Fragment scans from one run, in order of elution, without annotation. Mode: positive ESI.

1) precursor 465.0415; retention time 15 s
419.038 6
383.083 10
382.083 13
381.079 100
365.109 2
256.980 4
219.024 3
168.950 3
166.950 7
148.939 3
136.942 17
124.925 3
122.925 20
120.067 7
114.893 3
112.895 4

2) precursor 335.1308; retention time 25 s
335.131 100
173.079 11
153.074 4
150.061 3
149.059 7
98.977 3

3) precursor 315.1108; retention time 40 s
163.041 5
155.033 11
150.063 14
149.060 100
137.022 7
105.033 25

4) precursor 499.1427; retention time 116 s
499.143 100
497.143 1
496.133 3
371.092 2
353.081 1
319.127 1
301.117 1
267.062 1
258.055 1
237.032 1
219.017 1
209.031 1
177.012 1
166.059 1
164.042 2
163.039 11
158.998 1
145.031 1

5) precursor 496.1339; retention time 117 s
496.132 14
371.087 6
353.075 7
325.095 3
311.041 3
307.080 6
267.063 7
258.057 6
177.005 4
164.043 8
163.039 100
162.996 3
145.028 3
135.043 4

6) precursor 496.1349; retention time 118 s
496.131 13
371.081 4
353.073 5
339.038 3
311.058 3
307.079 6
297.029 3
281.053 5
267.067 5
265.066 2
258.050 6
219.020 3
177.007 3
164.042 12
163.039 100
158.998 4
135.044 3
117.027 2

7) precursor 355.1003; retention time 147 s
163.039 100
145.026 15
135.042 13
117.031 5

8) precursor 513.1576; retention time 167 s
513.157 100
511.141 24
163.037 4

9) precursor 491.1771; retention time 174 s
427.169 4
325.097 4
323.096 6
307.081 5
282.085 6
281.082 20
277.053 13
266.055 7
265.052 25
263.071 12
223.045 4
181.047 6
164.044 12
163.039 100
147.042 21
145.027 5
140.068 17
107.050 4

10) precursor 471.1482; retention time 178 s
471.147 100
469.227 2
469.170 2
371.087 2
308.222 8
267.088 4
163.038 3
151.042 4
147.043 13

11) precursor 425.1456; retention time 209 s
423.127 10
422.117 4
268.076 3
177.055 3
164.042 2
163.039 23
148.046 10
147.044 100
145.034 4
135.042 3
124.039 4
119.048 8

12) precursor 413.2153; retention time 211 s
413.214 100
411.200 100
353.161 9
237.025 3
231.136 2
203.051 4
163.038 12
147.044 5
145.027 2
133.100 3

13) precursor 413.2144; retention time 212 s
413.215 100
411.200 28
411.120 1
353.152 2
233.096 2
215.093 3
203.055 2
177.009 2
163.040 8
147.046 8
137.135 1
109.097 1

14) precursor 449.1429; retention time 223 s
449.142 100
365.083 8
363.072 6
363.044 6
311.048 10
290.070 5
289.073 27
199.057 5
182.055 11
181.050 19
163.040 22
153.015 6
124.038 6
123.043 5
121.100 7
121.027 10
109.103 5

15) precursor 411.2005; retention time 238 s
411.199 32
409.183 31
395.206 8
383.205 10
381.187 22
371.172 7
341.091 17
323.080 8
291.087 8
237.027 8
203.052 16
177.008 8
165.052 8
148.047 7
147.043 100
137.097 6
135.119 7
119.050 9

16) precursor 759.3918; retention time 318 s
759.391 100
757.382 8
742.406 4
741.379 7
716.411 5
715.400 8
511.341 9
369.028 3
271.046 11
220.185 3
163.040 7
127.040 4

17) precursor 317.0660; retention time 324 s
317.066 100
302.043 11
299.060 5
275.053 3
274.048 9
271.063 3
243.064 5
204.175 3
167.033 5
163.038 3
150.063 3
149.059 32
145.028 2
137.025 4
105.034 11

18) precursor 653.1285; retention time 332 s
653.131 3
493.107 17
492.106 52
491.099 14
473.088 15
456.082 3
455.078 7
337.107 9
313.066 18
312.062 100
311.054 13
296.062 6
295.060 54
294.052 64
293.045 24
283.058 6
265.051 4
163.041 18

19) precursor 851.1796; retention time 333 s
654.133 5
653.129 13
494.110 4
493.109 21
492.104 63
491.098 28
474.092 5
473.089 15
455.076 6
313.066 4
312.063 18
311.056 5
295.058 12
294.052 25
293.044 11
181.050 4
164.042 12
163.039 100

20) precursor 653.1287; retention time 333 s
493.111 10
492.106 37
491.096 13
473.085 11
455.076 5
337.105 7
313.066 19
312.063 100
311.056 19
296.063 11
295.059 64
294.052 59
293.044 19
283.060 5
267.065 7
266.057 5
180.042 5
163.039 12

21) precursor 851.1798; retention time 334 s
654.128 15
653.129 32
493.109 28
492.105 100
491.098 45
474.092 8
473.087 21
455.077 10
313.065 7
312.063 31
311.057 6
295.058 16
294.052 32
293.043 16
181.050 8
164.043 11
163.039 99
139.040 6

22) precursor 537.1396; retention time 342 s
481.114 7
372.079 17
371.077 100
311.052 6
301.070 6
295.060 7
283.058 10
192.045 7
191.034 87
180.043 8
168.074 7
167.069 97
163.038 13
147.046 7
139.041 81
135.044 8
127.037 5
111.044 5

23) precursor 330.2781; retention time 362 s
330.279 100
286.252 14
213.089 6
204.139 15
160.111 5
149.059 33
105.035 11

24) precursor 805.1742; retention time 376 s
653.134 16
608.126 25
607.124 80
493.110 23
492.106 78
491.098 25
455.074 20
446.101 57
445.091 35
312.061 23
296.063 18
295.060 100
294.052 54
293.047 16
284.069 31
181.049 27
163.039 65
139.040 25

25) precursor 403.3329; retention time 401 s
403.332 100
401.317 6
400.320 3
353.163 10
335.151 10
324.297 3
318.239 3
316.230 5
208.134 6
168.089 4

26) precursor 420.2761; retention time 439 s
374.237 12
321.144 100
221.055 70
203.045 13
146.982 91

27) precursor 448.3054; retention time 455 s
448.304 100
430.300 10
405.321 5
404.322 12
387.314 9
386.304 41
368.302 7
342.282 6
331.278 6
330.280 37
304.225 5
276.195 5
247.194 8
232.170 13
220.168 6
206.155 5
183.044 7
155.012 11

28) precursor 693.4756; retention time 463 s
693.474 100
693.347 6

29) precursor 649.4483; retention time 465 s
649.450 100
423.319 2
338.110 3
337.104 14
226.147 2

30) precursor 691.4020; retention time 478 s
691.403 100
520.302 5
519.292 14
413.178 7
405.319 1
261.222 2
243.085 1
229.143 2
195.101 1
184.078 2
173.119 2

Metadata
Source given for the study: food metagenome
Acquired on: maXis
Preparation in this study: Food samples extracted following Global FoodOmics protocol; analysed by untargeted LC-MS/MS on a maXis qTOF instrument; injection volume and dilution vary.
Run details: material: lemon balm; method: dilution 1x
Project: GFOP - subsets - Qemistree
MassIVE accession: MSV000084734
